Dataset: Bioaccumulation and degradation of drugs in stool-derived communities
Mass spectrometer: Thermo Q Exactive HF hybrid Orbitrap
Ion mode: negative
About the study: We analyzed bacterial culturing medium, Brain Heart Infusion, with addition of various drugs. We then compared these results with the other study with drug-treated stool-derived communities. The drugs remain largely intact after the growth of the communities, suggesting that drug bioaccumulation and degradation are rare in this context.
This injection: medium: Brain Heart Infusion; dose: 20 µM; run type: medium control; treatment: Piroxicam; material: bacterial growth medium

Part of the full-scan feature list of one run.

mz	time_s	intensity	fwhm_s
333.028	35	2.7e5	2
250.942	35	1.6e5	2
301.091	35	1.6e5	2
382.235	35	1.3e5	4
275.039	35	1.3e5	3
142.032	36	1.2e6	4
260.970	36	8.9e5	3
229.033	36	8.5e5	3
323.099	36	7.0e5	3
220.098	36	6.8e5	6
255.129	36	5.2e5	5
198.077	36	3.6e5	7
383.202	36	3.6e5	6
202.072	36	3.4e5	5
244.029	36	3.4e5	3
301.974	36	3.1e5	3
274.093	36	2.6e5	6
78.985	36	2.5e5	7
334.151	36	2.2e5	2
123.019	36	2.2e5	4
147.044	36	2.0e5	5
345.080	36	1.9e5	2
184.043	36	1.9e5	5
264.018	36	1.9e5	8
377.017	36	1.8e5	2
227.104	36	1.7e5	8
224.056	36	1.7e5	5
249.153	36	1.4e5	5
290.161	36	1.4e5	3
233.049	36	1.3e5	4
217.072	36	1.3e5	6
305.114	36	1.4e6	3
257.114	36	8.0e5	4
117.033	36	6.7e5	3
295.086	36	4.7e5	3
117.018	36	4.4e5	13
128.071	36	3.0e5	8
216.124	36	2.5e5	9
245.096	36	2.5e5	3
283.166	36	2.3e5	7
240.085	36	2.2e5	5
241.029	36	2.2e5	5
180.030	36	2.2e5	8
168.066	36	2.1e5	6
421.162	36	1.9e5	3
305.151	36	1.8e5	5
303.138	36	1.5e5	6
175.097	36	1.4e5	5
377.172	36	1.4e5	2
197.022	36	1.4e5	4
297.083	36	1.3e5	3
257.151	37	1.1e6	6
228.033	37	5.5e5	7
180.981	37	4.7e5	9
303.156	37	4.6e5	6
171.027	37	3.7e5	3
272.093	37	3.2e5	11
212.038	37	2.8e5	4
108.045	37	2.5e5	6
295.130	37	1.6e5	6
209.082	37	1.5e5	8
117.061	37	1.4e5	3
111.957	37	1.3e5	6
363.156	37	1.3e5	8
202.965	37	4.1e5	3
206.997	37	3.1e5	5
339.156	37	2.0e5	6
140.071	37	1.7e5	8
185.962	37	1.5e5	2
125.024	38	4.2e5	5
288.109	38	3.3e5	3
262.108	38	2.7e5	8
293.097	38	2.4e5	5
345.203	38	1.8e5	3
371.144	38	1.6e5	8
236.830	38	1.3e5	3
139.051	38	9.0e5	4
191.855	38	2.4e5	7
286.091	38	2.1e5	4
318.028	38	1.8e5	5
445.194	38	1.7e5	3
286.141	38	1.3e5	8
189.858	38	1.2e6	7
320.146	38	1.1e6	4
144.045	38	8.6e5	5
334.162	38	5.0e5	3
178.965	38	2.9e5	3
349.137	38	2.8e5	3
257.076	38	2.3e5	3
185.865	38	1.3e5	6
411.131	39	3.2e5	6
352.009	39	2.1e5	3
394.141	39	2.1e5	3
348.135	39	1.3e5	2
263.850	39	3.7e5	4
235.093	39	3.5e5	3
257.819	39	2.0e5	6
334.126	39	1.5e5	5
129.975	39	1.5e5	6
145.050	40	9.5e5	3
366.152	40	3.5e5	6
404.105	40	1.9e5	6
163.928	40	1.6e5	5
208.856	40	1.4e5	7
308.966	40	1.3e5	4
322.105	40	1.3e5	4
131.034	40	1.3e6	3
248.922	40	9.9e5	6
195.935	40	5.9e5	5
224.909	40	4.7e5	5
306.131	40	4.2e5	7
195.953	40	2.9e5	5
245.895	40	2.7e5	5
204.070	40	2.7e5	7
141.867	40	2.2e5	7
139.039	40	1.8e5	6
255.822	40	1.7e5	7
231.943	40	1.7e5	4
364.136	40	1.6e5	5
171.030	40	1.6e5	3
364.173	40	1.4e5	5
143.864	40	1.3e5	5
191.057	40	1.3e5	4
114.055	41	9.4e5	9
168.886	41	9.4e5	5
149.027	41	8.9e5	7
290.869	41	7.2e5	4
264.088	41	5.4e5	5
207.918	41	5.3e5	5
232.028	41	3.5e5	7
170.884	41	3.3e5	5
122.893	41	3.1e5	5
186.897	41	2.9e5	5
103.919	41	2.8e5	4
213.916	41	2.5e5	5
240.902	41	2.3e5	5
141.055	41	1.9e5	4
111.008	41	1.6e5	3
351.918	41	1.6e5	5
110.979	41	1.5e5	3
149.912	41	1.5e5	4
112.971	41	1.5e5	7
265.847	41	1.5e5	5
119.946	41	1.4e5	5
193.910	41	1.4e5	4
195.906	41	1.5e6	5
230.103	41	1.5e6	5
124.040	41	1.2e6	6
239.904	41	1.1e6	5
102.985	41	6.2e5	3
212.884	41	5.4e5	5
184.007	41	2.5e5	8
292.896	41	2.5e5	4
63.992	41	1.7e5	7
140.017	41	1.6e5	3
60.475	41	1.5e5	4
110.937	41	1.5e5	3
60.474	41	1.5e5	5
337.993	41	4.3e5	4
320.110	41	3.9e5	6
162.939	41	2.7e5	5
121.076	41	2.0e5	3
368.147	41	1.5e5	4
431.215	41	1.3e5	6
239.067	42	1.1e6	3
221.078	42	3.6e5	5
349.115	42	3.1e5	5
153.019	42	2.8e5	5
388.136	42	2.8e5	5
269.078	42	2.8e5	5
243.060	42	1.7e5	5
272.076	42	1.3e5	5
265.104	43	8.9e5	5
190.050	43	6.4e5	8
168.041	43	4.4e5	3
103.059	43	1.5e5	5
100.076	43	1.3e5	3
128.017	43	8.0e5	3
375.189	43	7.2e5	7
175.061	43	6.9e5	7
157.011	43	4.5e5	3
104.043	43	3.9e5	4
171.946	43	2.5e5	3
102.055	43	2.2e5	3
256.065	43	1.8e5	5
126.055	43	1.8e5	7
257.006	43	1.7e5	5
349.902	43	1.5e5	2
242.093	43	1.4e5	6
385.993	43	1.4e5	5
174.002	43	1.4e5	2
187.042	43	1.4e6	2
188.949	43	1.1e6	3
193.090	43	1.0e6	6
186.045	43	3.4e5	2
320.074	43	2.8e5	4
405.199	43	2.6e5	5
255.062	43	2.4e5	5
112.040	43	2.3e5	3
290.009	43	2.2e5	4
